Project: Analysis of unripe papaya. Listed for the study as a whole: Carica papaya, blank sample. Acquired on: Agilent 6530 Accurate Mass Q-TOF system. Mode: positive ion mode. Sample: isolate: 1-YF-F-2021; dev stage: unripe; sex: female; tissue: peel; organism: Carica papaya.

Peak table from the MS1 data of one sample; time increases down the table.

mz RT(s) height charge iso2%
387.180 1627 1.5e3 - -
163.129 1627 1.5e3 - -
140.959 1628 1.5e3 - -
59.058 1629 1.3e3 - -
182.975 1629 1.6e3 - -
182.979 1632 1.5e3 - -
228.195 1632 1.6e3 - -
302.304 1634 1.5e3 - -
140.956 1634 1.6e3 - -
182.974 1635 1.6e3 - -
87.925 1635 1.2e3 - -
140.958 1636 1.5e3 - -
408.309 1637 1.3e3 - -
924.015 1637 2.2e3 - -
182.973 1638 1.7e3 - -
331.002 1638 2.1e3 - -
98.982 1638 1.5e3 - -
694.140 1640 1.5e3 - -
182.978 1642 1.4e3 - -
163.131 1643 1.9e3 - -
694.141 1644 1.4e3 - -
239.128 1646 3.0e3 - -
408.308 1646 1.3e3 - -
182.975 1646 1.5e3 - -
185.113 1647 1.9e3 - -
217.143 1648 2.2e3 - -
158.970 1649 2.4e3 - -
274.274 1649 1.2e3 - -
228.195 1650 1.4e3 - -
252.123 1652 1.7e3 - -
748.038 1652 1.2e3 - -
322.223 1654 2.5e3 - -
140.957 1655 1.4e3 - -
59.057 1657 1.4e3 - -
182.975 1657 1.4e3 - -
107.070 1659 1.5e3 - -
158.968 1659 3.1e3 - -
924.014 1659 2.4e3 - -
72.937 1660 1.3e3 - -
182.972 1661 1.7e3 - -
239.128 1662 2.7e3 - -
219.195 1662 2.1e3 - -
230.247 1662 1.4e3 - -
59.056 1662 1.4e3 - -
408.308 1662 1.3e3 - -
87.926 1663 1.4e3 - -
140.959 1664 1.6e3 - -
182.978 1664 1.6e3 - -
230.246 1664 1.2e3 - -
182.973 1665 1.5e3 - -
446.254 1669 3.1e3 1 -
408.307 1669 1.2e3 - -
135.079 1670 1.3e3 - -
453.167 1670 1.9e3 - -
119.085 1670 2.4e3 - -
461.271 1670 1.6e3 - -
182.974 1671 1.5e3 - -
217.143 1672 2.2e3 - -
694.141 1674 1.4e3 - -
140.959 1675 1.3e3 - -
182.977 1675 1.5e3 - -
158.081 1676 1.2e3 - -
924.015 1677 2.5e3 - -
239.128 1677 2.9e3 - -
182.971 1678 1.3e3 - -
59.058 1680 1.8e3 - -
182.971 1681 1.4e3 - -
98.962 1682 1.3e3 - -
184.004 1682 1.8e3 - -
59.058 1682 1.6e3 - -
239.134 1683 2.5e3 - -
228.198 1683 1.4e3 - -
69.070 1683 1.9e3 - -
228.196 1685 1.5e3 - -
230.247 1686 1.5e3 - -
694.141 1687 1.5e3 - -
140.961 1689 1.3e3 - -
239.131 1689 2.7e3 - -
59.056 1690 1.3e3 - -
186.184 1691 1.4e3 - -
182.973 1691 1.7e3 - -
140.960 1691 1.6e3 - -
228.195 1692 1.3e3 - -
244.225 1692 2.2e3 - -
59.058 1693 1.5e3 - -
228.195 1695 1.4e3 - -
408.308 1699 1.3e3 - -
163.131 1699 2.0e3 - -
924.015 1701 2.3e3 - -
274.274 1702 1.3e3 - -
163.132 1702 1.6e3 - -
182.969 1702 1.5e3 - -
228.196 1704 1.3e3 - -
239.129 1705 2.7e3 1 -
182.972 1706 1.6e3 - -
158.080 1706 1.5e3 - -
408.311 1709 1.4e3 - -
694.141 1710 1.4e3 - -
182.975 1711 1.6e3 - -
183.081 1711 1.6e3 - -
